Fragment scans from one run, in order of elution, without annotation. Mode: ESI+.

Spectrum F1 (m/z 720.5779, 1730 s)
strong (>30%): 184.0739
medium (5-30%): 104.1053 116.9931 185.0738 283.0210 283.1463 284.0352 461.3203 476.8022 479.3108 480.3343 533.3950 603.1275 717.4362

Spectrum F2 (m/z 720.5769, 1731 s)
strong (>30%): 184.0737
medium (5-30%): 185.0765 188.1084 208.0012 226.9603 232.1784 283.0197 284.0344 365.9244 440.3389 444.2531 462.3311 482.3453 576.8643

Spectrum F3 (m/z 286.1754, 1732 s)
strong (>30%): 158.0599 159.0683 160.0745 162.0560 175.0630 184.0761 185.0839 198.0914 286.1792
medium (5-30%): 146.0592 172.0769 176.0695 183.0682 226.1213

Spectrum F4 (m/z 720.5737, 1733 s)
strong (>30%): 184.0745
medium (5-30%): 135.0071 146.9870 158.9630 164.0019 173.1251 207.9925 283.0200 284.0268 310.2973 439.3390 461.3274 462.3237 495.4113

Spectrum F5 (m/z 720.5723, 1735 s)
strong (>30%): 184.0732
medium (5-30%): 164.0077 185.0777 202.1949 247.0056 283.0173 339.2919 341.3204 440.3452 461.3230 462.3206 575.5087 577.5115 579.5131

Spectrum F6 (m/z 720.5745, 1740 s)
strong (>30%): 184.0736
medium (5-30%): 185.0759 257.1262 283.0243 364.0857 388.1655 439.3402 443.2519 461.3306 462.3350 577.5179 662.1983
weak (<5%): 158.9582 226.9557

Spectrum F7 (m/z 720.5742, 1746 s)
strong (>30%): 184.0732
medium (5-30%): 120.9642 124.9971 128.9495 174.9377 185.0745 283.0198 382.8791 439.3516 443.2455 455.0893 462.3165 539.4103 582.2349

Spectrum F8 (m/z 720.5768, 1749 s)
strong (>30%): 184.0735
medium (5-30%): 151.0430 164.0102 176.9316 185.0784 186.0847 261.0983 271.1569 283.0181 461.3207 465.3508 577.5293 578.5463 579.5607

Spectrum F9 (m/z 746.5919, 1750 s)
strong (>30%): 184.0742
medium (5-30%): 158.9669 185.0799 250.8961 252.2743 268.9319 280.2629 283.0229 286.9938 423.1155 489.3643 540.0529 684.4777 746.5946

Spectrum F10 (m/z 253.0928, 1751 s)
strong (>30%): 179.0605 207.0571
medium (5-30%): 97.9877 107.0844 117.9608 153.0487 180.0637 181.0753 182.0801 191.0048 197.0688 208.0500 223.8705
weak (<5%): 225.0681

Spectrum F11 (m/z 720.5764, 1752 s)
strong (>30%): 184.0737
medium (5-30%): 97.0628 125.0026 125.1329 158.9618 174.0081 185.0781 283.0211 284.0186 375.9349 447.9154 461.3200 529.1064 537.4199

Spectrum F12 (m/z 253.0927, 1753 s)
strong (>30%): 179.0614 207.0572
medium (5-30%): 116.9479 155.9403 180.0670 181.0761 197.0705 208.0596 209.0578
weak (<5%): 226.0645

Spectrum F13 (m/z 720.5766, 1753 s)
strong (>30%): 184.0735
medium (5-30%): 123.1147 147.0835 185.0774 186.0929 283.0175 284.0269 284.0570 308.3041 450.2117 450.8279 461.3318 463.3159 540.4315

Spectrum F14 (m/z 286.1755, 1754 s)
strong (>30%): 132.0445 158.0606 159.0679 162.0552 172.0774 175.0631 184.0767 198.0914 212.1083
medium (5-30%): 146.0603 160.0744 174.0558 176.0696 185.0809

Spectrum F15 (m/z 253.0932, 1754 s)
strong (>30%): 179.0596 207.0556
medium (5-30%): 115.9736 144.9714 148.9389 153.0412 155.0600 179.0247 180.0627 181.0743 182.0777 197.0772 208.0586 225.0683

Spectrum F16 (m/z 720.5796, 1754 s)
strong (>30%): 184.0734
medium (5-30%): 107.9627 158.0405 158.9693 226.9513 283.0190 284.0402 339.2906 341.3011 342.3092 461.3265 561.5273
weak (<5%): 185.0733 577.5223

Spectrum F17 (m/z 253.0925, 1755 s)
strong (>30%): 179.0605 207.0547
medium (5-30%): 95.0497 115.9635 152.0516 153.0472 180.0646 195.0826 197.0736 198.0824 204.1705 208.0594 225.0664
weak (<5%): 125.0973

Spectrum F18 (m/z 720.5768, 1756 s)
strong (>30%): 184.0735
medium (5-30%): 174.9405 185.0687 186.0795 228.1212 283.0214 285.0232 341.2994 383.1518 461.3264 466.3013 578.5229 631.3636 720.5776

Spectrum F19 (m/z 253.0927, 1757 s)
strong (>30%): 179.0607 207.0538
medium (5-30%): 153.0451 166.9520 171.0568 180.0632 181.0779 184.8691 194.0537 197.0699 198.0754 208.0555 225.0562

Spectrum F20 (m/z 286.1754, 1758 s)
strong (>30%): 158.0603 159.0679 160.0756 162.0548 172.0757 175.0627 184.0757 198.0915
medium (5-30%): 146.0609 173.0806 176.0706 183.0681 185.0820 212.1065

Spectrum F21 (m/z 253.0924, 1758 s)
strong (>30%): 179.0608 207.0567
medium (5-30%): 96.9610 99.9878 115.9630 116.9670 149.0629 152.0489 157.1246 171.0594 180.0645 181.0772 197.0710 208.0600

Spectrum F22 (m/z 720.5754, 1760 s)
strong (>30%): 184.0737
medium (5-30%): 104.1073 124.9980 185.0812 283.0200 284.0269 285.0331 330.9707 438.0969 442.9004 461.3242 465.3628 577.5125 666.3854

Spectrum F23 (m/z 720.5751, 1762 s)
strong (>30%): 184.0734
medium (5-30%): 126.9096 166.0665 173.0493 185.0760 283.0203 383.1087 395.3321 439.1170 439.3608 461.3155 462.3241 479.3322 629.3911

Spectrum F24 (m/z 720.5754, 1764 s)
strong (>30%): 184.0732
medium (5-30%): 104.1073 125.0016 164.0128 174.9404 185.0798 275.0443 283.0188 440.3556 461.3226 462.3225 560.3077 586.9756
weak (<5%): 439.3289

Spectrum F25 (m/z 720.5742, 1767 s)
strong (>30%): 184.0733
medium (5-30%): 168.0686 185.0747 242.9286 283.0187 342.2908 439.3296 461.3298 462.3385 463.3316 533.4188 577.5164 681.4700
weak (<5%): 104.1083

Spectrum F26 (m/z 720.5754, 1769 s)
strong (>30%): 184.0736
medium (5-30%): 158.9693 185.0791 186.0729 201.1332 226.9454 265.2532 279.2783 283.0197 439.3470 461.3246
weak (<5%): 341.3112 577.5184 578.5165

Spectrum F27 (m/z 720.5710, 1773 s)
strong (>30%): 184.0741
medium (5-30%): 120.8462 133.1010 158.9654 181.1194 185.0770 265.2469 283.0213 288.1606 439.3417 441.3830 461.3248 479.3502 577.5269

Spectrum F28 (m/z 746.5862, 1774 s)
strong (>30%): 184.0743
medium (5-30%): 185.0783 200.9585 211.1303 487.3458 603.5154
weak (<5%): 104.1095 168.0740 207.0646 286.9858 287.9918 289.0152 536.3765 603.5734

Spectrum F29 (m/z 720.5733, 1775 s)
strong (>30%): 184.0739
medium (5-30%): 185.0794 283.0166 461.3233 462.3207 720.5717
weak (<5%): 104.1095 128.9564 175.0353 197.1181 242.9289 253.1469 311.9250 362.9335

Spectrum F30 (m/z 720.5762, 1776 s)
strong (>30%): 184.0738
medium (5-30%): 156.0795 159.1174 174.9412 185.0759 186.0660 283.0170 309.2862 320.9659 329.0818 461.3212 462.3274 463.3306 577.5034

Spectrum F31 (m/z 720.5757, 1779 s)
strong (>30%): 184.0734
medium (5-30%): 185.0738 186.0773 215.0602 283.0191 284.0235 461.3181 462.3161 577.5161 720.5790
weak (<5%): 94.8811 341.2983 345.1368 470.9973

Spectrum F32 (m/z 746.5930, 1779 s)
strong (>30%): 184.0739
medium (5-30%): 185.0771 282.2802 286.9868 316.0224 337.8539 473.8757 603.5267 746.5937
weak (<5%): 487.3281 606.5707 744.3406

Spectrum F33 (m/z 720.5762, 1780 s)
strong (>30%): 184.0734
medium (5-30%): 133.0917 185.0768 186.0848 265.0232 269.9631 283.0237 378.9053 380.9013 439.3546 440.3347 461.3188 462.3233 480.3428

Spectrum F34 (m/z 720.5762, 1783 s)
strong (>30%): 184.0745
medium (5-30%): 117.0813 185.0766 209.1183 226.9514 283.0193 294.9514 442.8838 461.3232 578.5467 720.5766
weak (<5%): 439.3412 466.8596 537.4210

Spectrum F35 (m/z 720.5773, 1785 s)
strong (>30%): 184.0740
medium (5-30%): 124.9995 147.1101 179.1046 185.0777 229.1164 283.0208 293.2901 296.1302 313.2890 439.3416 461.3165 720.5834
weak (<5%): 579.5110

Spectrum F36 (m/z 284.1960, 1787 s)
strong (>30%): 159.0681
medium (5-30%): 130.0311 158.0584 158.0930 160.0738 172.0744 173.0825 177.9700 184.0794 186.0927 198.0942 199.0966 200.1051 257.1805

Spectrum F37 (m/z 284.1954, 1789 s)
strong (>30%): 159.0683 160.0735 172.0759
medium (5-30%): 118.0687 158.0581 173.0812 184.0784 186.0911 198.0904 199.0978 200.1031 210.0913 212.1017 242.1793

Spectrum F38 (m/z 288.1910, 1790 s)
strong (>30%): 159.0681 186.0924
medium (5-30%): 144.0436 158.0611 160.0704 162.0549 172.0753 175.0636
weak (<5%): 173.0840 176.0702 187.0956 188.0716 200.1082 214.1236

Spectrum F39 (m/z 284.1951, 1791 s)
strong (>30%): 159.0677 198.0895
medium (5-30%): 133.0895 152.1128 158.0642 160.0725 161.0807 162.0556 172.0761 176.0785 184.0783 186.0928 199.0976 200.1073

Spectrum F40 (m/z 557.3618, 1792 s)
strong (>30%): 270.1869 272.2005 288.1968
medium (5-30%): 173.0807 269.1210 271.1869 273.2038 284.2001 289.2021 290.2031 314.8853 320.0793
weak (<5%): 272.2583 371.1771

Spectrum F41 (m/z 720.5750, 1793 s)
strong (>30%): 184.0737
medium (5-30%): 185.0802 283.0201 319.2651 439.3394 461.3178 577.5233
weak (<5%): 158.9634 161.8048 174.9431 313.1974 450.8110 498.5811 663.3144

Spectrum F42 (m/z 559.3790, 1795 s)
strong (>30%): 270.1849 272.2018 288.1962
medium (5-30%): 271.1869 273.2048 289.2007
weak (<5%): 99.0455 158.9592 245.9255 258.1508 274.2048 288.9270 292.1693 439.3338

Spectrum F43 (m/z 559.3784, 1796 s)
strong (>30%): 272.2014 288.1954
medium (5-30%): 270.1862 273.2051 274.2123 289.1984
weak (<5%): 109.1061 151.1382 158.9599 162.0527 232.0813 271.1852 272.9410 290.2015

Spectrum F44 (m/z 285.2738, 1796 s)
strong (>30%): 159.0685
medium (5-30%): 162.0556 172.0764 175.0634 186.0922 270.1845
weak (<5%): 120.0450 130.0658 144.0449 158.0596 173.0831 176.0708 200.1080 214.1227

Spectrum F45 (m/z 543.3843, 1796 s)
strong (>30%): 272.2014 273.2051
medium (5-30%): 135.0035 172.9812 207.9953 270.1852 271.1926 274.2065 313.2922 337.2620 367.3101 370.4569 404.4695 467.2287

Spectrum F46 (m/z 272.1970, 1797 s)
strong (>30%): 159.0688 172.0764
medium (5-30%): 160.0734 173.0822 184.0759 186.0918
weak (<5%): 185.0832 270.1862

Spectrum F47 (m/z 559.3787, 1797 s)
strong (>30%): 272.2008 288.1950
medium (5-30%): 270.1898 271.1803 273.2069 274.2080 289.1955 290.2060
weak (<5%): 288.2955 389.0003 416.1093 489.2610

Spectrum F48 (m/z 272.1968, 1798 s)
strong (>30%): 159.0686 172.0767
medium (5-30%): 160.0732 173.0826 186.0908
weak (<5%): 184.0756 185.0822

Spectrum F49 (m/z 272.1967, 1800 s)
strong (>30%): 159.0683 172.0759
medium (5-30%): 160.0734 173.0826
weak (<5%): 130.0652 174.0894 184.0757 185.0844 186.0916

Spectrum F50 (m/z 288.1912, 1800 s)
strong (>30%): 159.0687 186.0918
medium (5-30%): 144.0442 160.0707 162.0556 172.0762 173.0823 175.0633
weak (<5%): 158.0599 163.0591 187.0961 200.1060 214.1240 270.1872

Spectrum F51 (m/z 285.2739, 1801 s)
strong (>30%): 159.0682
medium (5-30%): 116.0457 144.0497 158.0614 162.0549 172.0775 173.0840 175.0627 186.0913 214.1218 242.1560 270.1816
weak (<5%): 121.9898 216.9773

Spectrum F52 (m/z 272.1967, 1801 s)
strong (>30%): 159.0682 172.0760
medium (5-30%): 160.0731 173.0816 186.0917
weak (<5%): 174.0890 184.0767 185.0810 270.1870

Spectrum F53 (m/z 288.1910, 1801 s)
strong (>30%): 159.0680
medium (5-30%): 144.0441 158.0632 160.0730 162.0543 172.0761 173.0841 186.0921 200.1064 214.1195 228.1354
weak (<5%): 175.0617 187.0944 188.0710

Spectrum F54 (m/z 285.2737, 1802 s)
strong (>30%): 159.0680 186.0921
medium (5-30%): 130.0651 135.0833 160.0753 162.0574 168.0815 172.0769 175.0616 176.0661 184.0774 188.0809 200.1046 214.1244

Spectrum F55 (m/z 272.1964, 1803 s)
strong (>30%): 159.0685 172.0758
medium (5-30%): 160.0726 173.0830 184.0771 186.0893
weak (<5%): 146.0595 161.0720 168.0806 174.0823 185.0847 187.0932 270.1848

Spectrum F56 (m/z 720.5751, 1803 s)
strong (>30%): 184.0735
medium (5-30%): 158.9742 185.0756 283.0202 461.3255 720.5776
weak (<5%): 95.0845 107.9668 137.1317 284.0214 339.2938 441.3407 462.3292 577.5109

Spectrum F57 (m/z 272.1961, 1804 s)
strong (>30%): 159.0680 172.0754
medium (5-30%): 160.0734 170.0594 173.0827 184.0788 185.0820 270.1877
weak (<5%): 117.0747 117.9391 146.0578 161.0784 174.0945 214.1278

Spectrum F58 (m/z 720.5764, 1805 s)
strong (>30%): 184.0735
medium (5-30%): 185.0786 283.0215 461.3247 465.3524
weak (<5%): 120.0016 124.9993 164.0102 265.0109 341.3088 439.3469 440.3513

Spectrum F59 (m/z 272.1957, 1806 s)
strong (>30%): 159.0679
medium (5-30%): 97.9936 132.0820 155.0724 159.1122 160.0711 172.0777 173.0818 178.9582 184.0757 185.0798 186.0870 187.0870 210.9943

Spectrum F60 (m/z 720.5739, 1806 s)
strong (>30%): 184.0741
medium (5-30%): 127.0777 135.0025 153.9873 185.0766 283.0190 319.0519 461.3175 561.5792 577.4938
weak (<5%): 226.9553 266.9420 439.3388 443.2423

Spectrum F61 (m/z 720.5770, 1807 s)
strong (>30%): 184.0729
medium (5-30%): 158.9642 185.0766 210.1920 243.0216 283.0203 461.3224 577.5088
weak (<5%): 186.0777 193.0271 265.0199 267.2680 333.1701 355.2315

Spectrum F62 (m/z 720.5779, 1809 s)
strong (>30%): 184.0737
medium (5-30%): 185.0803 283.0182 301.1848 308.2831 439.3459 461.3217 482.3626 577.5203
weak (<5%): 174.9377 183.9103 265.1074 275.0277 294.9472

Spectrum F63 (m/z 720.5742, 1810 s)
strong (>30%): 184.0749
medium (5-30%): 158.9693 164.0102 185.0740 220.0342 283.0203 302.0482 461.3226 464.3708 559.3008 577.5208 613.3323 681.4893 692.7529

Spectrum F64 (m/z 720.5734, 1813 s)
strong (>30%): 184.0733
medium (5-30%): 185.0741 283.0184 284.0283 313.2887 461.3226 462.3296 577.5198
weak (<5%): 100.9903 186.0739 243.9431 265.2563 301.0260 577.4846

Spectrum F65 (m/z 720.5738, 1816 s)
strong (>30%): 184.0741
medium (5-30%): 185.0776 283.0226 577.5128
weak (<5%): 109.0979 124.9994 168.0713 251.1354 349.2234 374.9292 461.3298 467.3536 521.4183 578.5083

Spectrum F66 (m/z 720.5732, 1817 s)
strong (>30%): 184.0736
medium (5-30%): 185.0774 283.0195
weak (<5%): 124.9999 128.9540 164.0153 175.0377 186.0784 216.0119 248.1225 294.9343 439.3380 462.3235 537.4172

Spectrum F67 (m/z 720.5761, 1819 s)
strong (>30%): 184.0744
medium (5-30%): 164.0051 185.0781 283.0228 317.2537 376.0851 439.3319 440.3478 461.3243 462.3372 577.5234 720.5831
weak (<5%): 95.0845 207.9982

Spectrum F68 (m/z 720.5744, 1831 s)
strong (>30%): 184.0738
medium (5-30%): 158.9668 185.0762 189.1133 265.2532 275.0279 283.0161 284.0180 439.3438 461.3260 465.3699 519.3908 539.4457 577.5255

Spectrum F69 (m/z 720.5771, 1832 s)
strong (>30%): 184.0736
medium (5-30%): 100.9284 158.9643 185.0746 283.0209 337.2440 461.3260
weak (<5%): 174.9326 183.0055 275.0279 337.1892 477.3147 577.5162 682.5021

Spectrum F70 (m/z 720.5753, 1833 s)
strong (>30%): 184.0737
medium (5-30%): 185.0784 283.0251 294.9508 461.3245 577.5206
weak (<5%): 104.1074 125.0061 158.9628 186.0849 265.2694 439.3313 533.4283 578.5140

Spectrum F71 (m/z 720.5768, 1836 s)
strong (>30%): 184.0742
medium (5-30%): 104.1013 164.0077 185.0744 204.0795 222.0119 283.0157 352.8446 410.2247 439.3363 461.3303 577.5144

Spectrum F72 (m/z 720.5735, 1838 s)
strong (>30%): 184.0738
medium (5-30%): 159.0043 185.0775 283.0178 459.2601 462.3266 577.5283 578.5102
weak (<5%): 158.9648 164.0102 183.9777 207.1044 441.3616 681.4683

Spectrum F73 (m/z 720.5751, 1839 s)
strong (>30%): 184.0737
medium (5-30%): 185.0754 283.0193 284.0318 461.3234 465.3671
weak (<5%): 271.1144 273.1777 363.1908 371.1697 394.8895 462.3140 540.4084 578.5231

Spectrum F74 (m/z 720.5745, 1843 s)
strong (>30%): 184.0732
medium (5-30%): 138.0624 185.0758 283.0192 461.3159 479.3246 577.5263
weak (<5%): 151.1480 159.1021 176.9769 267.2646 439.3235 439.3753 537.0482

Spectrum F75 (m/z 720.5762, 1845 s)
strong (>30%): 184.0731
medium (5-30%): 185.0776 283.0220 461.3253 578.5228 681.4861
weak (<5%): 107.9750 164.0076 186.0783 395.3202 439.3576 454.2836 462.3389 539.4194

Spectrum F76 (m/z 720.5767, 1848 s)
strong (>30%): 184.0741
medium (5-30%): 185.0773 207.9924 283.0210 461.3245
weak (<5%): 125.0042 126.0509 158.9654 186.0822 282.9888 311.1315 443.2560 537.5138 577.5264

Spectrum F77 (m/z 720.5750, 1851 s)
strong (>30%): 184.0743
medium (5-30%): 164.0128 185.0756 283.0179 308.9643 461.3280
weak (<5%): 158.9624 184.1369 186.0751 289.1805 391.2272 462.3256 462.5643 720.5665

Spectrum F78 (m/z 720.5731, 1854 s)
strong (>30%): 184.0736
medium (5-30%): 185.0771 283.0208 461.3228 577.5263
weak (<5%): 98.9840 120.9693 125.0008 177.9356 184.0237 221.2334 241.1870 267.1511 479.3325

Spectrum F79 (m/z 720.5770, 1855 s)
strong (>30%): 184.0740
medium (5-30%): 125.0017 185.0789 283.0208 577.5132
weak (<5%): 73.9452 236.0057 247.2371 279.0857 316.9778 461.3765 462.3268 533.4238 631.3737

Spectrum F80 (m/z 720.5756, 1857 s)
strong (>30%): 184.0735
medium (5-30%): 137.1342 185.0752 283.0159 308.2954 439.3467 461.3230 462.3249 478.4189
weak (<5%): 90.9768 104.1065 187.0790 279.2685 465.3558

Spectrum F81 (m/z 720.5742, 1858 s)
strong (>30%): 184.0744
medium (5-30%): 185.0773 186.0762 265.0070 439.3466 461.3223 482.3540 577.4948
weak (<5%): 279.2716 283.0188 380.0868 390.1935 422.0729 462.3309

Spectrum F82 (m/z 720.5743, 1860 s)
strong (>30%): 184.0740
medium (5-30%): 164.0084 174.9352 185.0772 260.0552 283.0213 284.0216 294.9496 461.3145
weak (<5%): 104.1063 176.0573 339.2831 479.3382 578.5024

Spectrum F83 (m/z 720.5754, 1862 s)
strong (>30%): 184.0741
medium (5-30%): 135.1134 158.9655 163.1430 185.0788 283.0221 461.3287 462.3203 578.5186
weak (<5%): 284.0323 341.3092 365.0917 373.1639 482.3659

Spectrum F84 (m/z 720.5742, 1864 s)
strong (>30%): 184.0738
medium (5-30%): 185.0765 283.0220 461.3202 465.3694 720.5801
weak (<5%): 104.1052 159.0971 264.9486 284.0232 439.3586 479.3420 577.5343 578.5010

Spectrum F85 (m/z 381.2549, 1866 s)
strong (>30%): 171.0636
medium (5-30%): 172.0643 173.0309 173.0797 184.0775 199.1161 282.9420 353.6778

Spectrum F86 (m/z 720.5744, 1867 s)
strong (>30%): 184.0738
medium (5-30%): 155.0154 185.0784 208.0010 283.0218 364.9776 461.3217 462.3350 577.5168
weak (<5%): 138.0530 169.0858 182.0489 242.9192 367.1576

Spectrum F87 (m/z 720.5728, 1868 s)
strong (>30%): 184.0730
medium (5-30%): 164.0038 185.0751 283.0181 341.3202 579.5342
weak (<5%): 97.1039 120.9663 226.9482 239.2361 311.1279 365.1904 418.8434 457.1403

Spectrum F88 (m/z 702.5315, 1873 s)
strong (>30%): 339.2898 340.2890 439.3372
medium (5-30%): 99.0407 123.1168 158.9638 184.0739 207.9951 226.9513 279.2669 294.9457 377.9382 396.3092 440.3498

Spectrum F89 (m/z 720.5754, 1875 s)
strong (>30%): 184.0737
medium (5-30%): 138.0577 185.0752 186.0771 283.0194 440.3374 461.3294 578.5150
weak (<5%): 131.0693 211.1329 263.2426 277.2350 451.2669 577.5299

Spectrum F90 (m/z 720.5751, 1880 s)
strong (>30%): 184.0739
medium (5-30%): 124.9982 185.0775 283.0208 341.3057 439.3417 577.5306
weak (<5%): 183.1803 204.0880 265.0103 388.9886 462.3203 463.3344 578.5081

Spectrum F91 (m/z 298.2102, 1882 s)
strong (>30%): 159.0681 172.0765 173.0836
medium (5-30%): 112.0206 130.0663 145.0554 158.0571 160.0727 184.0780 185.0847 186.0919 199.1001 214.1233 296.2152

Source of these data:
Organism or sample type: Pseudomonas aeruginosa
Instrument: maXis
Preparation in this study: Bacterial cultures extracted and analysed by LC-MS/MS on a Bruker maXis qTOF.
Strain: PAO1
Genotype: wild type
Project: Paeruginosa PAO1 - PhzF2 metabolomics
